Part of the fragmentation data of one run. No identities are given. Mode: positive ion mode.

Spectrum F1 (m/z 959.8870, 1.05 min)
135.0543;0.960
394.0854;0.764
395.0222;0.725
424.3671;0.823
612.0673;0.804
758.6400;0.725
783.7156;0.725
788.1505;0.745
810.5240;1.000
821.7056;0.686
845.2875;1.000
857.1540;0.882
861.6866;0.764
882.3820;0.745

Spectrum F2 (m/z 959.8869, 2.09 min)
324.1402;0.384
331.1710;0.406
444.0111;0.461
552.7601;0.418
583.9626;0.451
589.2689;0.703
743.7512;0.549
764.7028;0.406
771.7292;0.439
802.0204;0.439
816.8529;0.439
834.2161;0.538
844.1077;0.571
872.2034;0.516
957.9935;1.000

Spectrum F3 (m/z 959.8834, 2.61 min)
217.0868;0.603
255.1132;0.618
370.4314;0.574
582.3786;0.559
613.9166;0.603
711.3317;0.706
719.8111;0.603
743.8185;1.000
746.8499;0.618
756.0411;0.809
801.8989;0.515
820.0718;0.588
853.3624;0.515
957.9741;0.574

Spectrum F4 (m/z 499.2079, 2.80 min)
105.0682;0.532
107.0498;0.563
134.9969;0.459
143.0316;0.438
165.0894;0.438
175.0913;0.448
177.0966;1.000
187.1133;0.521
205.0787;0.438
213.1178;0.552
234.0256;0.532
243.1411;0.521
247.0667;0.469
253.1053;0.469
255.1299;0.594
261.1160;0.532
278.0385;0.500
312.1347;0.438
321.1352;0.479
325.0015;0.438
341.1169;0.438
345.0348;0.479
346.0853;0.500
348.0055;0.542
358.1982;0.459
381.0344;0.448
390.0323;0.667
394.2143;0.948
405.1447;0.532
409.1397;0.459
424.4841;0.532
426.1370;0.490
474.1343;0.448
495.9530;0.604
496.5603;0.511
497.3056;0.907

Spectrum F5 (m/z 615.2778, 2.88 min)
155.0670;0.512
156.0324;0.607
169.0104;0.548
175.1128;0.548
227.1490;0.524
229.1327;0.512
230.0647;0.548
234.1052;0.548
253.9010;0.595
256.1095;0.595
279.1318;0.560
282.0818;0.619
288.7345;0.607
301.1388;0.524
302.0476;0.524
302.1825;0.667
321.1644;0.548
327.1150;0.548
331.1908;0.619
367.2107;0.619
372.6760;0.667
383.2213;0.643
387.0443;0.571
394.9688;0.679
437.2218;1.000
453.2012;0.762
454.2142;0.560
469.1912;0.691
481.2416;0.512
485.2310;0.560
497.2433;0.714
528.5018;0.726
569.2508;0.833
613.2278;0.619
613.2873;0.845
613.3510;0.548

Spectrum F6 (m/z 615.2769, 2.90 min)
132.1020;0.609
137.0930;0.609
173.0884;0.594
221.1343;0.826
226.9601;0.652
229.0754;0.667
247.0234;0.783
275.1736;0.652
285.0775;0.754
299.0498;0.638
309.1367;0.623
310.9306;0.623
313.1275;0.609
317.0800;0.652
323.1716;0.739
329.1876;0.638
337.1673;0.768
351.1787;1.000
368.0919;0.725
388.2392;0.812
444.7852;0.826
448.1783;0.638
481.0888;0.667
483.2910;0.652
486.2396;0.609
509.2431;0.681
523.2859;0.870
531.5115;0.609
544.7593;0.638
551.1640;0.783
556.2772;0.609
557.1693;0.667
563.2715;0.638
579.6793;0.667
600.1464;0.609
608.8913;0.812

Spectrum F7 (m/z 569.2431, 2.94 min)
133.0736;0.491
142.0176;0.473
185.0940;0.429
198.1066;0.491
222.1030;0.491
224.0973;0.420
229.0423;0.518
257.0562;0.473
262.1732;0.464
265.1198;0.402
273.0811;0.402
278.1487;0.429
280.0968;0.393
305.1577;0.420
331.1691;0.580
340.9303;0.464
355.2375;0.420
391.9178;0.607
400.0191;0.411
401.1741;0.446
413.2038;0.420
419.6765;0.420
425.2757;0.446
438.7210;0.491
442.2123;0.402
444.7517;0.562
454.1421;0.437
457.2898;0.446
461.1232;0.429
509.2612;0.411
513.2296;0.393
534.1481;0.393
545.4878;0.411
566.7877;0.402
567.2657;1.000
567.3231;0.589

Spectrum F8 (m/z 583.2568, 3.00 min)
139.0338;0.227
151.0813;0.255
175.0761;0.200
205.1250;0.236
229.1239;0.195
231.0768;0.195
269.1334;0.200
272.1188;0.273
279.2019;0.200
307.1635;0.186
340.0897;0.218
355.2041;0.191
406.1920;0.200
415.2088;0.195
431.3008;0.200
434.9451;0.236
436.1661;0.218
443.6785;0.250
469.2652;0.205
485.2318;0.318
485.2928;0.214
486.2271;0.200
503.1729;0.200
504.2635;1.000
504.3654;0.191
505.2600;0.286
505.3401;0.223
513.2236;0.323
514.2358;0.191
518.2371;0.227
541.2448;0.245
550.3148;0.205
550.3521;0.227
552.2678;0.214
565.2957;0.205
580.2743;0.227

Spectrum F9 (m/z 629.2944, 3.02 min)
156.0276;0.346
181.1253;0.484
200.1088;0.369
235.0900;0.384
253.0966;0.377
271.1219;0.354
272.0138;0.338
275.0730;1.000
278.0892;0.369
293.0599;0.446
316.1528;0.384
373.0915;0.423
373.1953;0.400
377.2695;0.354
383.2295;0.361
393.6535;0.400
394.1946;0.361
394.2617;0.423
395.7686;0.331
401.2768;0.477
411.0471;0.377
449.2116;0.354
456.1166;0.423
474.7427;0.462
493.2640;0.354
500.2759;0.377
504.2599;0.423
529.2438;0.338
531.2693;0.492
532.2556;0.338
533.2891;0.400
551.1694;0.369
553.3439;0.384
555.7243;0.384
615.2802;0.400
626.8463;0.462

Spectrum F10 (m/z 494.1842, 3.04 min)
97.0642;0.214
169.1193;0.209
190.0515;0.205
192.0869;0.214
214.7980;0.232
231.1556;0.300
234.1817;0.282
271.1219;0.223
272.1401;0.209
277.0251;0.268
280.1405;0.232
300.1376;0.459
301.0909;0.214
308.6651;0.259
321.1578;0.300
323.1678;0.232
324.1674;0.223
326.1193;0.218
342.1332;0.209
361.2336;0.209
362.1269;0.236
366.2319;0.218
372.8494;0.214
381.1911;0.268
393.1484;0.273
434.2484;0.241
439.2052;0.209
446.2055;0.227
450.0092;0.264
450.7440;0.246
457.1670;0.209
474.1505;0.209
475.1591;0.246
488.2520;0.241
491.3612;0.255
492.2160;1.000

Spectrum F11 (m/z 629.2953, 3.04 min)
159.1149;0.323
207.1334;0.339
229.0668;0.362
235.7800;0.378
251.0936;0.331
256.0366;0.441
261.0824;0.402
264.1612;0.402
269.1759;0.417
275.0763;1.000
277.0815;0.354
281.0438;0.331
305.1477;0.362
331.1804;0.339
363.1728;0.331
363.2221;0.441
364.1366;0.433
400.0078;0.417
401.7648;0.354
408.1195;0.386
440.2442;0.402
453.0832;0.347
464.0641;0.496
481.2729;0.331
515.7397;0.417
529.2680;0.347
530.2606;0.339
531.2849;0.851
532.2815;0.520
560.2086;0.386
583.2792;0.347
584.2983;0.386
591.2162;0.496
595.9430;0.378
626.8346;0.331
627.3727;0.441

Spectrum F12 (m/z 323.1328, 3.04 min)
60.9151;0.607
76.0674;0.539
130.9999;0.506
132.0954;0.607
140.9857;0.674
147.0775;0.506
149.0144;0.629
153.8208;0.663
156.0450;0.730
161.0990;1.000
164.1211;0.551
164.9813;0.584
169.1142;0.607
175.1089;0.551
185.0970;0.539
191.0328;0.584
211.1738;0.517
239.0884;0.607
249.0011;0.517
259.0960;0.539
262.0898;0.607
274.1216;0.686
277.1328;0.573
277.2283;0.573
285.1115;0.686
288.1175;0.607
293.0578;0.787
293.1029;0.562
294.0624;0.562
304.1266;0.618
304.2307;0.528
307.1494;0.517
308.1660;0.629
311.0669;0.551
316.1352;0.764
321.1718;0.551

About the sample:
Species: Cyanobacteria
Instrument: maXis
Preparation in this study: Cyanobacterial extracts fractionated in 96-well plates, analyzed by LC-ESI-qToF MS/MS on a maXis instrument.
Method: LC-ESI-qToF MS/MS, maXis
Project: Cyanobacteria
MassIVE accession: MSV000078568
